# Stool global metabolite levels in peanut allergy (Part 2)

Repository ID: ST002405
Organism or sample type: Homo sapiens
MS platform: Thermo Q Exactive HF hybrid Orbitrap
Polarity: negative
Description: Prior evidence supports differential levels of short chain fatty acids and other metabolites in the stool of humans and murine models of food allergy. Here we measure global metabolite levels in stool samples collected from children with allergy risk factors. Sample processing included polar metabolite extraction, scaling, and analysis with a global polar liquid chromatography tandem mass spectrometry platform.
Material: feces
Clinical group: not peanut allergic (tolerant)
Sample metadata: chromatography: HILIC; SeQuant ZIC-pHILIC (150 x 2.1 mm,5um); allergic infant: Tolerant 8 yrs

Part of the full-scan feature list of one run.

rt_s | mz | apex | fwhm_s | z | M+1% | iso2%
707 | 208.020 | 4.7e4 | 16 | - | - | -
707 | 157.086 | 3.7e4 | 23 | - | - | -
707 | 305.052 | 3.7e4 | 21 | - | - | -
707 | 337.063 | 3.6e4 | 14 | - | - | -
707 | 122.024 | 3.6e4 | 30 | - | - | -
708 | 173.998 | 2.2e5 | 13 | - | - | -
708 | 182.045 | 2.2e5 | 16 | - | - | -
708 | 202.003 | 1.3e5 | 19 | - | - | -
708 | 204.051 | 9.4e4 | 43 | - | - | -
708 | 171.029 | 9.1e4 | 17 | - | - | -
708 | 124.040 | 8.2e4 | 4 | - | - | -
708 | 373.187 | 6.4e4 | 10 | - | - | -
708 | 235.046 | 5.3e4 | 18 | - | - | -
708 | 285.134 | 4.0e4 | 23 | - | - | -
708 | 279.072 | 3.8e4 | 17 | - | - | -
708 | 103.998 | 3.7e4 | 6 | - | - | -
710 | 130.050 | 1.8e5 | 12 | - | - | -
710 | 133.038 | 8.9e4 | 18 | - | - | -
710 | 115.039 | 5.9e4 | 23 | - | - | -
710 | 74.990 | 4.8e4 | 10 | - | - | -
710 | 146.464 | 4.1e4 | 14 | - | - | -
710 | 105.935 | 3.6e4 | 13 | - | - | -
711 | 131.008 | 1.8e5 | 14 | - | - | -
711 | 95.979 | 1.1e5 | 15 | - | - | -
711 | 114.055 | 5.7e4 | 7 | - | - | -
711 | 291.072 | 5.0e4 | 14 | - | - | -
711 | 93.000 | 4.2e4 | 27 | - | - | -
711 | 197.008 | 3.5e4 | 14 | - | - | -
713 | 159.029 | 2.5e5 | 19 | - | - | -
713 | 287.077 | 1.5e5 | 29 | - | - | -
713 | 193.017 | 1.4e5 | 17 | - | - | -
713 | 274.057 | 1.1e5 | 16 | - | - | -
713 | 113.024 | 1.0e5 | 14 | - | - | -
713 | 432.174 | 9.2e4 | 25 | - | - | -
713 | 99.044 | 5.3e4 | 9 | - | - | -
713 | 117.074 | 3.8e4 | 9 | - | - | -
713 | 93.018 | 3.6e4 | 17 | - | - | -
714 | 134.960 | 1.2e5 | 11 | - | - | -
714 | 375.105 | 7.8e4 | 19 | - | - | -
714 | 233.154 | 5.3e4 | 48 | - | - | -
714 | 90.027 | 5.0e4 | 26 | - | - | -
714 | 413.131 | 4.1e4 | 8 | - | - | -
714 | 125.023 | 3.9e4 | 8 | - | - | -
714 | 151.039 | 3.8e4 | 16 | - | - | -
716 | 181.014 | 2.2e5 | 29 | - | - | -
716 | 174.081 | 2.0e5 | 14 | - | - | -
716 | 147.061 | 2.0e5 | 15 | - | - | -
716 | 121.029 | 1.2e5 | 14 | - | - | -
716 | 142.050 | 1.0e5 | 15 | - | - | -
716 | 101.023 | 1.0e5 | 25 | - | - | -
716 | 115.075 | 1.0e5 | 33 | - | - | -
716 | 300.049 | 7.7e4 | 12 | - | - | -
716 | 276.072 | 7.5e4 | 31 | - | - | -
716 | 103.039 | 7.4e4 | 10 | - | - | -
716 | 114.019 | 5.5e4 | 8 | - | - | -
716 | 175.037 | 5.5e4 | 14 | - | - | -
716 | 128.071 | 5.0e4 | 13 | - | - | -
716 | 89.039 | 4.7e4 | 15 | - | - | -
716 | 135.044 | 4.3e4 | 36 | - | - | -
716 | 301.065 | 3.9e4 | 7 | - | - | -
717 | 131.061 | 2.3e5 | 12 | - | - | -
717 | 138.019 | 7.6e4 | 36 | - | - | -
717 | 75.008 | 6.1e4 | 22 | - | - | -
717 | 229.071 | 6.1e4 | 16 | - | - | -
717 | 196.025 | 6.0e4 | 13 | - | - | -
717 | 218.012 | 5.2e4 | 15 | - | - | -
717 | 199.170 | 5.0e4 | 23 | - | - | -
717 | 129.091 | 4.0e4 | 5 | - | - | -
717 | 169.050 | 3.9e4 | 17 | - | - | -
717 | 152.035 | 3.8e4 | 13 | - | - | -
717 | 91.039 | 3.7e4 | 9 | - | - | -
717 | 112.039 | 3.6e4 | 10 | - | - | -
718 | 173.045 | 1.6e5 | 19 | - | - | -
718 | 160.061 | 1.6e5 | 27 | - | - | -
718 | 132.003 | 8.6e4 | 6 | - | - | -
718 | 115.003 | 6.5e4 | 10 | - | - | -
718 | 157.014 | 6.3e4 | 19 | - | - | -
718 | 96.976 | 5.2e4 | 10 | - | - | -
718 | 91.039 | 4.9e4 | 25 | - | - | -
718 | 123.901 | 4.8e4 | 8 | - | - | -
718 | 243.062 | 4.5e4 | 10 | - | - | -
718 | 343.124 | 3.8e4 | 19 | - | - | -
718 | 146.024 | 3.5e4 | 15 | - | - | -
718 | 187.987 | 3.5e4 | 15 | - | - | -
719 | 154.011 | 2.0e5 | 13 | - | - | -
719 | 271.046 | 1.1e5 | 17 | 1 | 10 | -
719 | 185.045 | 9.5e4 | 18 | - | - | -
719 | 290.088 | 9.0e4 | 15 | - | - | -
719 | 291.072 | 5.4e4 | 18 | - | - | -
719 | 245.078 | 5.0e4 | 15 | - | - | -
719 | 259.046 | 4.5e4 | 48 | - | - | -
719 | 516.157 | 3.8e4 | 10 | - | - | -
719 | 325.077 | 3.8e4 | 54 | - | - | -
719 | 320.099 | 3.8e4 | 13 | - | - | -
720 | 286.003 | 1.1e5 | 24 | - | - | -
720 | 165.019 | 7.8e4 | 46 | - | - | -
720 | 117.055 | 4.8e4 | 16 | - | - | -
720 | 558.065 | 4.5e4 | 13 | - | - | -
720 | 289.141 | 4.5e4 | 33 | - | - | -
720 | 149.060 | 4.1e4 | 64 | - | - | -
720 | 287.049 | 3.8e4 | 8 | - | - | -
722 | 103.039 | 1.1e5 | 18 | - | - | -
722 | 146.082 | 8.1e4 | 13 | - | - | -
722 | 129.055 | 6.2e4 | 38 | - | - | -
722 | 142.050 | 5.9e4 | 8 | - | - | -
722 | 176.071 | 3.6e4 | 16 | - | - | -
723 | 146.996 | 1.9e5 | 16 | - | - | -
723 | 474.146 | 1.5e5 | 12 | 1 | 26 | -
723 | 239.067 | 1.3e5 | 12 | 1 | 12 | -
723 | 115.076 | 1.0e5 | 34 | - | - | -
723 | 265.056 | 9.4e4 | 17 | - | - | -
723 | 249.098 | 9.2e4 | 22 | - | - | -
723 | 148.045 | 7.9e4 | 10 | - | - | -
723 | 143.034 | 7.3e4 | 31 | - | - | -
723 | 212.056 | 5.6e4 | 12 | - | - | -
723 | 216.012 | 4.9e4 | 9 | - | - | -
723 | 111.019 | 4.4e4 | 32 | - | - | -
723 | 103.998 | 4.0e4 | 18 | - | - | -
723 | 90.985 | 3.9e4 | 7 | - | - | -
723 | 122.967 | 3.5e4 | 9 | - | - | -
724 | 74.024 | 1.6e5 | 13 | - | - | -
724 | 352.997 | 1.2e5 | 13 | - | - | -
724 | 203.002 | 1.1e5 | 14 | - | - | -
724 | 243.051 | 1.1e5 | 15 | - | - | -
724 | 138.019 | 7.5e4 | 21 | - | - | -
724 | 115.039 | 7.2e4 | 21 | - | - | -
724 | 299.089 | 6.3e4 | 13 | - | - | -
724 | 175.994 | 5.3e4 | 15 | - | - | -
724 | 102.055 | 4.7e4 | 13 | - | - | -
724 | 130.050 | 3.6e4 | 5 | - | - | -
726 | 202.035 | 9.2e4 | 14 | - | - | -
726 | 239.056 | 7.3e4 | 20 | - | - | -
726 | 354.994 | 6.8e4 | 13 | 1 | 25 | 53
726 | 214.035 | 4.6e4 | 30 | - | - | -
726 | 171.006 | 3.7e4 | 12 | - | - | -
726 | 176.993 | 3.6e4 | 10 | - | - | -
727 | 95.979 | 8.2e4 | 70 | - | - | -
727 | 168.030 | 7.6e4 | 14 | - | - | -
727 | 228.171 | 5.6e4 | 16 | - | - | -
727 | 182.979 | 4.6e4 | 16 | - | - | -
727 | 98.024 | 3.5e4 | 23 | - | - | -
728 | 214.048 | 1.4e5 | 13 | - | - | -
728 | 108.041 | 9.3e4 | 14 | - | - | -
728 | 90.985 | 6.6e4 | 12 | - | - | -
728 | 262.039 | 4.4e4 | 16 | - | - | -
730 | 264.051 | 2.0e5 | 14 | - | - | -
730 | 111.008 | 9.3e4 | 10 | - | - | -
730 | 259.119 | 4.9e4 | 13 | - | - | -
730 | 167.034 | 4.0e4 | 15 | - | - | -
730 | 114.055 | 3.8e4 | 13 | - | - | -
731 | 248.023 | 1.1e5 | 28 | - | - | -
731 | 259.141 | 5.2e4 | 17 | - | - | -
731 | 145.050 | 5.0e4 | 8 | - | - | -
731 | 123.901 | 4.5e4 | 13 | - | - | -
732 | 216.051 | 1.5e5 | 15 | 1 | 7 | -
732 | 190.035 | 5.3e4 | 15 | - | - | -
732 | 231.062 | 4.9e4 | 32 | - | - | -
732 | 289.104 | 4.3e4 | 13 | - | - | -
733 | 222.077 | 3.8e4 | 17 | - | - | -
735 | 101.060 | 1.9e5 | 65 | - | - | -
735 | 169.014 | 4.0e4 | 12 | - | - | -
735 | 199.024 | 3.7e4 | 13 | - | - | -
736 | 123.901 | 3.6e4 | 42 | - | - | -
738 | 247.094 | 6.7e4 | 18 | - | - | -
738 | 317.081 | 6.0e4 | 19 | - | - | -
738 | 273.038 | 3.8e4 | 15 | - | - | -
739 | 253.056 | 2.1e5 | 16 | 1 | 7 | -
739 | 116.995 | 1.0e5 | 18 | - | - | -
739 | 196.070 | 8.4e4 | 13 | - | - | -
739 | 260.023 | 7.8e4 | 30 | - | - | -
739 | 261.061 | 6.9e4 | 23 | - | - | -
739 | 323.028 | 6.1e4 | 11 | - | - | -
739 | 516.204 | 5.3e4 | 9 | - | - | -
739 | 224.023 | 4.5e4 | 11 | - | - | -
739 | 89.008 | 4.5e4 | 29 | - | - | -
740 | 151.529 | 4.2e4 | 13 | - | - | -
742 | 195.041 | 1.6e5 | 12 | 1 | 12 | -
742 | 145.050 | 6.4e4 | 38 | - | - | -
742 | 91.039 | 4.0e4 | 28 | - | - | -
743 | 87.008 | 1.1e5 | 13 | - | - | -
743 | 121.029 | 1.1e5 | 41 | - | - | -
743 | 103.039 | 5.6e4 | 14 | - | - | -
743 | 128.035 | 4.5e4 | 25 | - | - | -
743 | 99.007 | 3.5e4 | 14 | - | - | -
744 | 121.016 | 4.4e4 | 5 | - | - | -
744 | 99.008 | 4.1e4 | 15 | - | - | -
744 | 135.044 | 3.7e4 | 33 | - | - | -
745 | 489.146 | 7.4e4 | 15 | - | - | -
745 | 115.039 | 5.7e4 | 12 | - | - | -
745 | 143.034 | 5.3e4 | 16 | - | - | -
745 | 89.038 | 4.3e4 | 28 | - | - | -
745 | 138.019 | 4.0e4 | 7 | - | - | -
747 | 219.051 | 2.2e5 | 66 | 1 | 10 | -
747 | 146.997 | 1.6e5 | 15 | - | - | -
747 | 87.008 | 1.0e5 | 23 | - | - | -
747 | 122.048 | 9.0e4 | 15 | - | - | -
747 | 318.131 | 7.8e4 | 45 | - | - | -
747 | 129.055 | 5.1e4 | 24 | - | - | -
747 | 232.046 | 4.8e4 | 17 | - | - | -
747 | 419.131 | 3.7e4 | 15 | - | - | -
748 | 230.012 | 2.3e5 | 13 | 1 | 8 | -
748 | 179.056 | 1.3e5 | 46 | - | - | -
748 | 121.999 | 9.0e4 | 12 | - | - | -
748 | 358.162 | 7.4e4 | 19 | 1 | 21 | -
748 | 370.983 | 6.9e4 | 15 | 1 | 11 | -
748 | 265.962 | 6.5e4 | 18 | - | - | -
748 | 245.938 | 6.4e4 | 22 | - | - | -
748 | 203.067 | 4.5e4 | 25 | - | - | -
748 | 331.061 | 4.4e4 | 12 | - | - | -
748 | 225.965 | 4.3e4 | 20 | - | - | -
748 | 103.998 | 3.7e4 | 20 | - | - | -
750 | 134.960 | 1.7e5 | 41 | - | - | -
750 | 115.039 | 4.8e4 | 21 | - | - | -
750 | 113.023 | 4.2e4 | 26 | - | - | -
750 | 508.131 | 3.9e4 | 12 | - | - | -
750 | 223.028 | 3.6e4 | 15 | - | - | -
751 | 195.029 | 6.5e4 | 16 | - | - | -
751 | 96.976 | 5.2e4 | 20 | - | - | -
751 | 94.963 | 5.0e4 | 13 | - | - | -
751 | 306.083 | 5.0e4 | 21 | - | - | -
751 | 121.016 | 4.7e4 | 8 | - | - | -
751 | 295.067 | 3.8e4 | 17 | - | - | -
751 | 176.071 | 3.5e4 | 90 | - | - | -
751 | 394.950 | 3.5e4 | 13 | - | - | -
752 | 221.066 | 1.7e5 | 66 | 1 | 9 | -
752 | 222.975 | 1.7e5 | 20 | 1 | 13 | -
752 | 287.944 | 9.7e4 | 24 | - | - | -
752 | 191.019 | 7.5e4 | 33 | - | - | -
752 | 203.020 | 3.7e4 | 10 | - | - | -
752 | 178.951 | 3.5e4 | 30 | - | - | -
754 | 187.996 | 9.8e4 | 22 | - | - | -
755 | 157.014 | 1.0e5 | 16 | - | - | -
755 | 202.083 | 6.1e4 | 20 | - | - | -
755 | 96.976 | 4.7e4 | 13 | - | - | -
756 | 404.104 | 1.2e5 | 38 | 1 | 10 | -
756 | 166.054 | 1.2e5 | 69 | - | - | -
756 | 216.135 | 7.3e4 | 16 | - | - | -
756 | 262.039 | 7.2e4 | 14 | - | - | -
756 | 159.029 | 5.6e4 | 14 | - | - | -
756 | 138.019 | 4.8e4 | 23 | - | - | -
756 | 92.021 | 4.6e4 | 60 | - | - | -
756 | 91.039 | 4.3e4 | 25 | - | - | -
756 | 221.912 | 3.5e4 | 20 | - | - | -
758 | 217.035 | 2.1e5 | 16 | 1 | 9 | -
758 | 218.013 | 5.4e4 | 14 | - | - | -
758 | 90.027 | 5.4e4 | 53 | - | - | -
758 | 169.014 | 4.7e4 | 11 | - | - | -
758 | 305.088 | 4.2e4 | 15 | - | - | -
759 | 259.046 | 5.2e4 | 33 | - | - | -
759 | 405.115 | 3.8e4 | 20 | - | - | -
760 | 267.072 | 1.7e5 | 13 | 1 | 12 | -
760 | 215.056 | 1.0e5 | 18 | 1 | 5 | -
760 | 230.030 | 4.4e4 | 11 | - | - | -
760 | 129.055 | 4.1e4 | 13 | - | - | -
760 | 160.025 | 3.8e4 | 22 | - | - | -
761 | 275.125 | 2.3e5 | 13 | - | - | -
761 | 163.024 | 1.6e5 | 13 | - | - | -
761 | 313.141 | 1.1e5 | 15 | 1 | 13 | -
761 | 182.009 | 9.2e4 | 13 | - | - | -
761 | 122.049 | 7.0e4 | 24 | - | - | -
761 | 94.996 | 3.9e4 | 9 | - | - | -
763 | 101.023 | 2.0e5 | 12 | - | - | -
763 | 102.985 | 4.5e4 | 6 | - | - | -
763 | 173.009 | 4.1e4 | 14 | - | - | -
764 | 103.039 | 5.6e4 | 18 | - | - | -
764 | 94.963 | 4.5e4 | 6 | - | - | -
764 | 111.019 | 4.1e4 | 31 | - | - | -
764 | 138.019 | 4.1e4 | 14 | - | - | -
764 | 96.976 | 3.6e4 | 16 | - | - | -
765 | 102.985 | 5.3e4 | 13 | - | - | -
765 | 89.008 | 3.9e4 | 9 | - | - | -
765 | 263.115 | 3.7e4 | 18 | - | - | -
767 | 228.051 | 4.9e4 | 18 | - | - | -
767 | 91.039 | 4.2e4 | 25 | - | - | -
767 | 165.040 | 3.8e4 | 19 | - | - | -
767 | 122.967 | 3.6e4 | 14 | - | - | -
768 | 116.071 | 2.0e5 | 20 | - | - | -
768 | 101.023 | 1.9e5 | 6 | - | - | -
768 | 171.029 | 4.8e4 | 13 | - | - | -
768 | 129.055 | 3.8e4 | 17 | - | - | -
768 | 210.007 | 3.6e4 | 14 | - | - | -
769 | 110.984 | 5.3e4 | 16 | - | - | -
770 | 232.092 | 4.8e4 | 15 | - | - | -
771 | 161.009 | 6.2e4 | 13 | - | - | -
771 | 178.072 | 4.0e4 | 14 | - | - | -
771 | 98.024 | 3.5e4 | 26 | - | - | -
773 | 179.002 | 2.2e5 | 13 | 1 | 5 | 4
773 | 117.018 | 1.1e5 | 18 | - | - | -
773 | 259.013 | 5.3e4 | 26 | - | - | -
773 | 89.038 | 4.1e4 | 24 | - | - | -
776 | 247.031 | 1.3e5 | 15 | - | - | -
776 | 289.140 | 7.2e4 | 16 | - | - | -
776 | 203.103 | 4.6e4 | 15 | - | - | -
778 | 122.967 | 4.6e4 | 16 | - | - | -
778 | 96.976 | 4.4e4 | 29 | - | - | -
782 | 197.012 | 1.2e5 | 13 | 1 | 3 | -
782 | 391.130 | 4.2e4 | 21 | - | - | -
782 | 94.963 | 4.1e4 | 7 | - | - | -
782 | 262.057 | 4.0e4 | 19 | - | - | -
782 | 113.024 | 3.7e4 | 17 | - | - | -
782 | 157.014 | 3.6e4 | 21 | - | - | -
784 | 143.107 | 1.8e5 | 181 | - | - | -
784 | 274.104 | 4.6e4 | 14 | - | - | -
785 | 349.162 | 1.9e5 | 14 | 1 | 12 | -
785 | 187.024 | 1.3e5 | 12 | - | - | -
785 | 133.040 | 1.1e5 | 7 | - | - | -
785 | 194.038 | 9.0e4 | 39 | - | - | -
785 | 176.028 | 4.0e4 | 17 | - | - | -
785 | 149.060 | 4.0e4 | 27 | - | - | -
785 | 198.040 | 3.7e4 | 21 | - | - | -
785 | 105.935 | 3.7e4 | 36 | - | - | -
786 | 247.046 | 2.4e5 | 14 | 1 | 8 | -
786 | 123.901 | 4.8e4 | 20 | - | - | -
789 | 132.986 | 2.5e5 | 6 | 1 | 5 | -
789 | 91.039 | 4.9e4 | 16 | - | - | -
790 | 163.024 | 1.7e5 | 17 | 1 | 4 | -
790 | 202.119 | 4.4e4 | 16 | - | - | -
790 | 71.013 | 4.1e4 | 15 | - | - | -
790 | 262.039 | 4.0e4 | 14 | - | - | -
791 | 87.008 | 5.5e4 | 19 | - | - | -
791 | 93.000 | 4.0e4 | 41 | - | - | -
791 | 111.019 | 3.6e4 | 35 | - | - | -
793 | 101.023 | 7.1e4 | 23 | - | - | -
793 | 191.001 | 4.2e4 | 18 | - | - | -
793 | 260.125 | 3.9e4 | 16 | - | - | -
793 | 123.901 | 3.7e4 | 18 | - | - | -
794 | 116.071 | 1.8e5 | 124 | - | - | -
794 | 145.014 | 1.5e5 | 13 | 1 | 9 | -
794 | 149.060 | 3.6e4 | 41 | - | - | -
795 | 133.041 | 2.5e5 | 7 | 3 | 12 | -
795 | 129.055 | 4.4e4 | 52 | - | - | -
795 | 128.035 | 3.8e4 | 18 | - | - | -
795 | 114.055 | 3.6e4 | 19 | - | - | -
797 | 240.051 | 3.8e4 | 12 | - | - | -
798 | 121.029 | 1.2e5 | 6 | 1 | 8 | -
798 | 131.034 | 5.7e4 | 17 | - | - | -
799 | 95.979 | 6.9e4 | 15 | - | - | -
800 | 165.019 | 1.2e5 | 16 | 1 | 9 | -
800 | 87.008 | 5.3e4 | 44 | - | - | -
800 | 117.018 | 4.2e4 | 29 | - | - | -
800 | 98.024 | 4.1e4 | 29 | - | - | -
800 | 94.996 | 3.7e4 | 20 | - | - | -
803 | 105.935 | 4.5e4 | 17 | - | - | -
803 | 94.963 | 4.1e4 | 15 | - | - | -
804 | 122.967 | 5.8e4 | 37 | - | - | -
805 | 92.021 | 4.3e4 | 47 | - | - | -
805 | 239.056 | 3.7e4 | 17 | - | - | -
808 | 503.162 | 8.6e4 | 37 | - | - | -
808 | 203.067 | 7.0e4 | 13 | - | - | -
809 | 179.056 | 1.6e5 | 13 | - | - | -
809 | 217.035 | 1.6e5 | 14 | 1 | 6 | -
809 | 239.013 | 5.3e4 | 14 | 1 | 15 | -
809 | 101.023 | 4.7e4 | 15 | - | - | -
809 | 80.964 | 4.4e4 | 11 | - | - | -
810 | 217.119 | 6.9e4 | 14 | - | - | -
810 | 123.901 | 3.5e4 | 17 | - | - | -
811 | 91.039 | 4.5e4 | 9 | - | - | -
811 | 241.035 | 4.3e4 | 16 | - | - | -
813 | 191.019 | 1.3e5 | 14 | 1 | 6 | -
813 | 90.027 | 5.6e4 | 35 | - | - | -
813 | 89.039 | 4.4e4 | 13 | - | - | -
813 | 191.002 | 4.1e4 | 15 | - | - | -
813 | 94.996 | 3.5e4 | 10 | - | - | -
814 | 300.072 | 4.7e4 | 14 | - | - | -
814 | 307.072 | 4.3e4 | 16 | - | - | -
815 | 80.964 | 8.0e4 | 9 | - | - | -
815 | 153.985 | 4.7e4 | 14 | - | - | -
815 | 147.029 | 3.5e4 | 20 | - | - | -
816 | 174.968 | 1.7e5 | 14 | - | - | -
818 | 143.107 | 1.5e5 | 173 | 1 | 9 | -
818 | 152.952 | 1.4e5 | 11 | - | - | -
819 | 181.014 | 5.4e4 | 17 | - | - | -
819 | 89.008 | 4.3e4 | 57 | - | - | -
819 | 389.168 | 3.5e4 | 14 | - | - | -
820 | 153.019 | 8.5e4 | 11 | - | - | -
821 | 103.998 | 3.5e4 | 21 | - | - | -
824 | 166.054 | 1.0e5 | 34 | - | - | -
824 | 225.051 | 8.9e4 | 14 | 1 | 13 | -
824 | 105.935 | 4.0e4 | 28 | - | - | -
825 | 356.146 | 7.6e4 | 14 | 1 | 18 | -
826 | 307.151 | 9.2e4 | 17 | 1 | 12 | -
828 | 123.901 | 3.6e4 | 33 | - | - | -
830 | 206.996 | 9.6e4 | 15 | 1 | 9 | 4
830 | 244.166 | 8.6e4 | 22 | 1 | 10 | -
830 | 90.027 | 5.4e4 | 24 | - | - | -
830 | 91.039 | 4.2e4 | 5 | - | - | -
833 | 94.996 | 3.5e4 | 37 | - | - | -
835 | 121.029 | 1.4e5 | 103 | - | - | -
835 | 115.076 | 1.1e5 | 200 | - | - | -
836 | 89.039 | 4.0e4 | 20 | - | - | -
839 | 89.009 | 3.7e4 | 15 | - | - | -
840 | 88.039 | 1.2e5 | 229 | 1 | 2 | -
840 | 259.022 | 5.9e4 | 16 | - | - | -
840 | 94.963 | 3.8e4 | 24 | - | - | -
844 | 96.976 | 4.5e4 | 23 | - | - | -
844 | 93.000 | 4.1e4 | 62 | - | - | -
845 | 111.019 | 3.5e4 | 24 | - | - | -
847 | 241.012 | 5.8e4 | 14 | - | - | -
847 | 162.960 | 4.7e4 | 52 | - | - | -
847 | 117.019 | 3.6e4 | 33 | - | - | -
